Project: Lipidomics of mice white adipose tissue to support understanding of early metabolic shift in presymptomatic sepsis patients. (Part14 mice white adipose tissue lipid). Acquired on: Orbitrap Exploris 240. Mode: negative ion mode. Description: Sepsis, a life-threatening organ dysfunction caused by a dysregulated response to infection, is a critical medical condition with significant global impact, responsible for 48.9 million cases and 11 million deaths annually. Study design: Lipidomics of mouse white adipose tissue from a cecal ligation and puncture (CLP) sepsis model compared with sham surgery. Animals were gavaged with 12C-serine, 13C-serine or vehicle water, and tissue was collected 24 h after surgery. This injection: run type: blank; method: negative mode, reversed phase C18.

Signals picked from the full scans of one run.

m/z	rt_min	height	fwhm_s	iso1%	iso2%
1001.171	12.74	8.9e5	10	83	102
1083.168	12.74	7.5e5	11	-	-
1028.192	12.74	5.4e5	11	91	89
207.837	12.76	7.8e5	34	-	-
215.868	12.76	5.9e5	29	-	-
225.897	12.76	4.8e5	5	-	-
239.949	12.76	3.8e5	12	-	-
217.866	12.76	3.7e5	33	-	-
229.920	12.76	3.4e5	32	-	-
231.917	12.76	2.4e5	29	-	-
352.853	12.76	2.3e5	4	-	-
231.932	12.76	1.7e5	4	-	-
219.892	12.76	1.7e5	34	-	-
201.802	12.76	1.6e5	18	-	-
1115.062	12.76	1.4e5	6	-	-
227.894	12.76	1.2e5	21	-	-
241.946	12.76	1.1e5	12	-	-
482.812	12.76	1.1e5	6	-	-
1099.096	12.76	1.1e5	9	-	-
1080.188	12.77	1.1e6	11	-	-
1082.174	12.77	1.0e6	11	-	-
1031.190	12.77	2.8e5	11	-	-
1085.166	12.77	2.6e5	11	-	-
420.841	12.79	1.5e5	9	-	-
313.968	12.84	1.4e5	146	-	-
205.840	12.85	6.9e5	148	-	-
221.889	12.85	1.5e5	35	-	-
209.834	12.87	2.2e5	149	-	-
305.936	12.96	1.4e5	34	-	-
341.049	12.97	2.1e5	150	-	-
1098.100	12.99	1.3e5	8	-	-
1136.067	13.01	1.8e5	19	84	-
1127.170	13.01	1.4e5	9	-	-
1028.190	13.03	1.1e6	8	91	87
1110.117	13.03	7.4e5	9	95	84
1085.166	13.03	2.9e5	7	55	-
1126.034	13.03	1.3e5	7	-	-
1128.035	13.04	2.1e5	8	66	76
1099.097	13.04	1.4e5	9	-	-
1115.059	13.04	1.3e5	5	61	50
1016.198	13.04	1.1e5	8	-	-
1079.187	13.05	1.0e6	8	84	-
1001.171	13.05	8.5e5	9	91	105
970.191	13.05	4.6e5	7	44	-
1170.078	13.05	1.6e5	7	66	72
1084.164	13.06	6.2e5	9	-	-
1151.024	13.06	5.3e5	6	-	-
1162.051	13.06	4.9e5	8	74	50
1150.023	13.06	4.3e5	7	-	-
1055.091	13.06	2.0e5	6	66	90
1116.136	13.06	2.0e5	11	61	-
1138.064	13.06	1.9e5	20	82	72
1115.134	13.06	1.7e5	11	-	-
1037.195	13.06	1.4e5	7	96	63
1128.170	13.06	1.3e5	9	-	-
1152.023	13.07	6.9e5	7	84	64
1090.152	13.07	1.6e5	8	-	-
1160.053	13.08	4.4e5	7	81	-
1240.074	13.08	1.5e5	6	89	-
297.869	13.08	1.2e5	30	-	-
1062.067	13.08	1.2e5	6	65	47
421.226	13.08	1.0e5	7	-	-
1242.075	13.09	2.9e5	6	61	58
502.137	13.09	2.5e5	11	29	76
263.889	13.09	1.8e5	34	-	-
616.223	13.09	1.1e5	8	-	-
418.071	13.09	1.1e5	5	-	-
1252.104	13.10	3.6e5	5	71	65
1250.106	13.10	2.5e5	5	98	-
1229.205	13.10	2.4e5	5	-	-
493.242	13.10	2.0e5	15	-	-
1181.203	13.10	1.5e5	3	-	-
512.166	13.10	1.2e5	8	-	-
1262.131	13.10	1.1e5	3	-	-
926.082	13.11	4.4e5	3	74	-
261.892	13.11	2.8e5	35	-	-
1232.197	13.11	2.6e5	5	85	43
299.002	13.11	1.6e5	152	-	-
492.109	13.11	1.5e5	18	-	-
1120.208	13.11	1.5e5	4	-	-
494.106	13.11	1.4e5	11	29	-
1166.058	13.11	1.2e5	7	-	-
299.866	13.11	1.1e5	37	-	-
928.080	13.12	5.2e5	3	67	59
938.109	13.12	3.2e5	4	54	-
917.185	13.12	2.4e5	3	66	56
1152.187	13.12	1.5e5	5	-	-
918.050	13.12	1.3e5	3	-	-
248.960	13.12	1.1e5	9	-	-
1289.171	13.14	1.4e5	3	-	-
339.199	13.15	3.8e5	7	-	-
1061.138	13.15	3.4e5	9	-	-
1216.103	13.16	9.9e5	5	-	-
1237.143	13.16	6.0e5	6	111	79
1194.154	13.16	5.9e5	8	-	-
877.214	13.16	5.2e5	4	-	-
1143.147	13.16	3.3e5	10	-	-
936.112	13.17	7.1e5	6	-	-
879.213	13.17	5.0e5	4	-	-
1205.132	13.17	3.9e5	7	-	-
1185.123	13.18	7.7e5	9	-	-
227.492	13.18	6.9e5	4	-	-
878.216	13.18	5.2e5	5	-	-
1236.147	13.18	3.9e5	9	-	-
1217.102	13.19	9.2e5	7	80	74
1161.215	13.19	8.3e5	2	-	-
201.071	13.19	8.2e5	4	-	-
803.195	13.19	7.9e5	3	74	-
954.122	13.19	7.9e5	5	88	-
981.117	13.19	7.1e5	5	45	76
1214.104	13.19	6.2e5	5	96	-
227.496	13.19	5.3e5	5	-	-
440.888	13.19	5.2e5	6	-	-
325.184	13.19	4.9e5	25	-	-
1026.232	13.19	4.9e5	4	-	-
1156.190	13.19	4.3e5	7	-	-
1144.151	13.19	3.3e5	10	-	-
937.110	13.20	8.4e5	5	-	-
953.122	13.20	7.9e5	5	-	-
1267.171	13.20	3.8e5	5	-	-
461.116	13.20	3.0e5	6	-	-
1085.217	13.21	1.0e6	3	98	105
1062.139	13.21	5.9e5	7	-	-
311.169	13.21	5.8e5	17	-	-
1203.130	13.21	5.0e5	8	86	-
807.102	13.21	3.7e5	4	-	-
1063.137	13.22	9.0e5	8	80	48
1110.117	13.22	3.2e5	7	-	-
1193.157	13.23	9.5e5	9	-	-
991.204	13.23	3.8e5	2	-	-
1010.130	13.23	2.8e5	3	97	-
1186.132	13.23	2.7e5	12	-	-
1002.099	13.24	5.1e5	3	68	-
1000.099	13.24	4.5e5	2	-	-
372.901	13.24	1.4e5	3	-	-
1202.124	13.25	2.8e5	7	-	-
1211.157	13.25	2.8e5	14	116	-
341.049	13.25	1.2e5	6	-	-
1201.120	13.27	1.9e5	5	-	-
1223.018	13.27	1.9e5	3	-	-
1221.020	13.27	1.5e5	3	-	-
1162.218	13.28	9.5e5	4	102	77
1161.218	13.28	7.9e5	4	-	-
1290.172	13.28	5.5e5	15	-	-
1187.144	13.28	1.6e5	5	-	-
377.272	13.28	1.3e5	7	-	-
1293.166	13.29	4.7e5	15	64	54
950.164	13.29	3.8e5	5	91	44
1223.187	13.29	3.1e5	7	75	-
1084.185	13.29	2.9e5	7	-	-
1221.184	13.29	2.3e5	15	-	-
1058.225	13.29	1.9e5	3	-	-
1166.061	13.29	1.8e5	4	-	-
352.854	13.29	1.7e5	6	-	-
1174.098	13.29	1.6e5	5	115	-
1368.186	13.29	1.3e5	4	-	-
880.141	13.30	5.3e5	3	-	-
949.163	13.30	3.6e5	7	-	-
1104.086	13.30	3.2e5	6	-	-
1090.060	13.30	2.5e5	4	108	-
1057.223	13.30	1.7e5	3	-	-
494.106	13.30	1.6e5	6	-	-
492.109	13.30	1.6e5	6	-	-
294.885	13.30	1.2e5	6	-	-
226.966	13.30	1.2e5	7	-	-
1147.094	13.30	1.2e5	6	-	-
1041.201	13.31	2.6e5	9	67	-
1039.206	13.31	1.9e5	7	92	-
215.868	13.31	1.7e5	6	-	-
239.949	13.31	1.4e5	9	-	-
504.135	13.31	1.2e5	6	-	-
303.939	13.31	1.2e5	5	-	-
1213.156	13.32	4.5e5	14	-	-
205.840	13.32	2.7e5	18	-	-
221.843	13.32	2.4e5	16	-	-
210.950	13.32	2.0e5	18	-	-
729.177	13.32	1.6e5	7	-	-
206.973	13.33	9.6e5	23	-	-
1289.171	13.33	5.4e5	18	-	-
1292.167	13.33	5.4e5	13	-	-
219.845	13.33	3.1e5	18	-	-
1240.166	13.33	3.0e5	19	-	-
502.138	13.33	2.2e5	13	-	-
229.921	13.33	1.5e5	7	-	-
256.955	13.33	1.3e5	6	-	-
316.948	13.33	1.3e5	7	-	-
749.381	13.33	1.2e5	4	-	-
1135.223	13.33	1.2e5	3	-	-
1133.238	13.33	1.2e5	7	-	-
259.934	13.33	1.0e5	5	-	-
1235.145	13.34	1.8e5	4	-	-
231.918	13.34	1.7e5	3	-	-
512.166	13.34	1.7e5	7	-	-
261.892	13.34	1.6e5	7	-	-
219.892	13.34	1.4e5	7	-	-
299.002	13.34	1.4e5	14	-	-
1132.135	13.34	1.2e5	6	-	-
609.557	13.35	3.5e5	6	49	-
1255.103	13.35	2.4e5	8	-	-
493.242	13.35	2.1e5	8	-	-
1101.191	13.35	1.4e5	3	-	-
1291.169	13.36	6.4e5	14	-	-
1234.190	13.36	3.4e5	8	-	-
1260.134	13.36	2.1e5	5	94	105
1241.167	13.36	1.9e5	15	-	-
1122.206	13.36	1.2e5	7	-	-
1179.199	13.37	7.4e5	5	-	-
1161.219	13.37	7.1e5	4	-	-
1252.104	13.37	6.8e5	8	-	-
1242.074	13.37	6.0e5	7	69	-
1250.106	13.37	5.1e5	8	97	-
1240.076	13.37	4.0e5	8	113	-
1238.164	13.37	3.3e5	14	-	-
1245.073	13.37	2.9e5	11	75	-
372.901	13.37	2.3e5	9	-	-
1303.042	13.37	2.3e5	18	80	-
817.159	13.37	1.7e5	7	-	-
819.155	13.37	1.6e5	7	-	-
1098.207	13.37	1.6e5	3	-	-
420.841	13.37	1.5e5	9	-	-
1017.197	13.38	4.7e5	7	-	-
953.124	13.38	3.6e5	6	89	-
1310.073	13.38	3.2e5	7	-	-
221.025	13.38	2.6e5	20	-	-
371.901	13.38	2.2e5	14	-	-
1176.102	13.38	2.0e5	10	-	-
730.178	13.38	1.7e5	5	-	-
1161.136	13.38	1.7e5	5	-	-
368.889	13.38	1.5e5	9	-	-
935.111	13.40	1.2e6	5	77	65
1170.084	13.40	7.3e5	6	104	99
1145.131	13.40	5.3e5	3	-	-
1115.059	13.40	3.5e5	5	85	78
1301.044	13.40	2.0e5	12	-	-
1224.182	13.40	1.8e5	3	-	-
1151.026	13.41	1.0e6	5	-	-
1150.025	13.41	8.5e5	5	-	-
1253.104	13.41	4.5e5	8	91	-
955.122	13.41	4.3e5	5	-	-
1244.075	13.41	4.3e5	7	-	-
1097.158	13.41	4.1e5	3	-	-
1099.163	13.41	3.4e5	5	-	-
205.988	13.41	1.6e5	8	-	-
1235.167	13.41	1.4e5	3	-	-
616.224	13.41	1.3e5	11	-	-
745.138	13.42	2.8e5	7	-	-
1078.099	13.42	2.7e5	3	-	-
939.107	13.42	2.7e5	7	89	-
1019.222	13.43	7.5e5	3	71	89
1312.070	13.44	3.5e5	16	65	-
461.116	13.44	1.4e5	3	-	-
995.260	13.45	9.2e5	3	84	81
514.892	13.45	1.3e5	3	-	-
692.340	13.46	3.7e5	5	-	-
439.888	13.46	2.0e5	13	-	-
1300.044	13.47	1.9e5	13	-	-
1120.208	13.48	1.0e6	4	-	-
1204.096	13.48	7.5e5	3	98	-
1214.129	13.48	6.3e5	3	114	94
1156.184	13.48	4.9e5	4	-	-
1116.138	13.48	4.6e5	7	67	-
1057.090	13.48	4.2e5	6	67	64
1183.201	13.48	3.1e5	10	-	-
1182.203	13.48	2.3e5	13	-	-
341.049	13.48	1.8e5	6	-	-
1037.195	13.49	8.7e5	3	76	64
972.188	13.49	6.6e5	3	-	-
1024.177	13.49	6.5e5	4	-	-
1101.171	13.49	4.7e5	3	76	71
1055.091	13.49	3.8e5	6	82	-
1126.173	13.49	3.2e5	4	-	-
1125.175	13.49	2.7e5	5	-	-
1115.133	13.49	2.7e5	8	-	-
1099.097	13.49	2.3e5	5	-	-
365.883	13.49	1.7e5	7	-	-
235.926	13.51	6.4e5	21	-	-
1266.229	13.51	3.1e5	6	122	-
259.933	13.51	1.2e5	8	-	-
833.189	13.53	6.6e5	3	61	55
1050.153	13.53	3.6e5	3	94	70
1311.072	13.53	3.5e5	12	-	-
207.837	13.53	2.9e5	18	-	-
1302.041	13.53	2.9e5	17	-	-
461.115	13.53	2.2e5	4	-	-
639.127	13.53	1.9e5	3	-	-
1176.101	13.53	1.8e5	3	-	-
964.211	13.54	3.3e5	4	-	-
1128.174	13.56	1.1e6	3	93	105
1108.116	13.56	8.9e5	2	87	-
921.149	13.57	5.4e5	5	-	-
923.150	13.57	3.3e5	3	-	-
949.164	13.58	3.2e5	4	-	-
1071.167	13.59	8.5e5	4	95	63
1314.158	13.59	3.6e5	5	-	-
203.074	13.60	1.1e6	4	-	-
288.937	13.60	4.5e5	5	-	-
201.071	13.60	4.1e5	5	-	-
1221.181	13.60	4.1e5	4	104	93
1228.212	13.60	4.0e5	4	-	-
1327.194	13.60	4.0e5	8	-	-
1325.196	13.60	3.9e5	7	-	-
508.875	13.60	3.0e5	10	-	-
1145.099	13.60	2.9e5	5	-	-
372.901	13.60	2.8e5	8	-	-
877.214	13.61	8.4e5	3	88	82
227.493	13.61	5.8e5	4	-	-
299.044	13.61	4.8e5	4	-	-
1159.165	13.61	4.5e5	5	-	-
1102.188	13.61	4.2e5	7	-	-
1292.116	13.61	3.9e5	3	-	-
1132.133	13.62	5.7e5	7	-	-
907.227	13.63	8.9e5	5	-	-
861.184	13.63	7.0e5	3	-	-
862.185	13.63	6.5e5	3	-	-
863.182	13.63	5.8e5	2	-	-
1275.210	13.64	9.5e5	6	51	-
594.123	13.64	7.8e5	3	58	-
889.197	13.64	3.1e5	3	74	-
461.116	13.64	3.1e5	3	-	-
971.221	13.64	2.8e5	3	-	-
1098.201	13.66	1.0e6	7	106	80
1097.202	13.66	8.3e5	7	-	-
935.111	13.66	3.7e5	7	-	-
1289.175	13.66	3.5e5	10	-	-
1260.137	13.66	3.5e5	4	48	-
384.935	13.66	1.4e5	14	-	-
1205.094	13.66	1.4e5	3	-	-
803.196	13.66	1.1e5	3	-	-
507.122	13.66	1.1e5	7	-	-
1161.226	13.67	1.2e6	7	94	-
1160.238	13.67	8.7e5	3	-	-
1159.238	13.67	7.1e5	3	-	-
1215.138	13.67	3.5e5	3	93	-
1182.203	13.67	3.3e5	3	87	-
1206.101	13.67	3.1e5	3	72	-
730.338	13.67	2.3e5	3	-	-
728.341	13.67	2.3e5	3	-	-
1227.219	13.67	2.3e5	3	-	-
1293.162	13.67	2.2e5	8	-	-
1211.155	13.67	1.7e5	5	-	-
231.932	13.67	1.4e5	14	-	-
299.002	13.67	1.0e5	14	-	-
1213.156	13.68	2.4e5	7	-	-
205.988	13.68	1.4e5	10	-	-
210.950	13.68	1.2e5	14	-	-
1405.129	13.68	1.0e5	4	-	-
1278.097	13.69	8.8e5	7	113	-
1277.094	13.69	6.0e5	7	-	-
1291.173	13.69	3.8e5	7	-	-
1370.151	13.69	2.2e5	14	-	-
1325.106	13.69	1.9e5	5	86	-
1379.218	13.69	1.5e5	10	-	-
1282.095	13.70	2.8e5	6	50	58
1312.070	13.70	1.4e5	4	88	59
1310.075	13.70	1.4e5	4	-	-
263.889	13.70	1.3e5	14	-	-
1240.073	13.70	1.2e5	9	-	-
502.137	13.72	1.1e5	13	-	-
1074.118	13.73	1.1e6	3	78	-
1065.221	13.73	5.2e5	3	96	92
1066.088	13.73	4.9e5	3	76	73
1084.148	13.73	4.7e5	4	-	-
1064.088	13.73	2.7e5	3	97	-
1448.972	13.73	2.1e5	3	131	-
1296.110	13.73	1.8e5	7	126	92
1209.059	13.73	1.3e5	3	-	-
1447.969	13.73	1.1e5	3	-	-
1096.175	13.73	1.1e5	3	-	-
1440.191	13.73	1.1e5	13	-	-
1087.216	13.74	1.9e5	5	-	-
1337.066	13.74	1.4e5	4	-	-
1351.129	13.74	1.2e5	9	-	-
1050.150	13.75	9.0e5	4	80	69
1032.091	13.75	8.0e5	5	75	62
1030.092	13.75	5.2e5	5	89	-
661.109	13.75	2.9e5	4	52	-
964.211	13.75	2.8e5	5	-	-
1242.075	13.75	2.7e5	10	87	87
1163.212	13.75	2.3e5	4	-	-
997.122	13.75	2.2e5	4	57	-
715.572	13.75	2.1e5	4	41	-
1427.118	13.75	2.0e5	11	-	-
226.966	13.75	1.7e5	15	-	-
995.124	13.75	1.7e5	3	-	-
1151.187	13.76	7.9e5	5	-	-
978.232	13.76	5.0e5	4	85	41
521.082	13.76	4.5e5	4	49	30
1206.100	13.76	4.1e5	8	78	-
977.230	13.76	4.1e5	4	-	-
861.183	13.76	3.9e5	4	75	51
1145.095	13.76	3.6e5	6	-	-
1192.097	13.76	3.2e5	3	100	56
1204.098	13.76	3.1e5	4	-	-
1250.109	13.76	2.5e5	11	91	-
225.897	13.76	2.0e5	14	-	-
1071.167	13.76	1.9e5	6	103	100
1183.200	13.76	1.8e5	3	-	-
1027.245	13.76	1.0e5	5	-	-
1146.095	13.78	4.3e5	5	-	-
1148.095	13.78	3.3e5	8	61	34
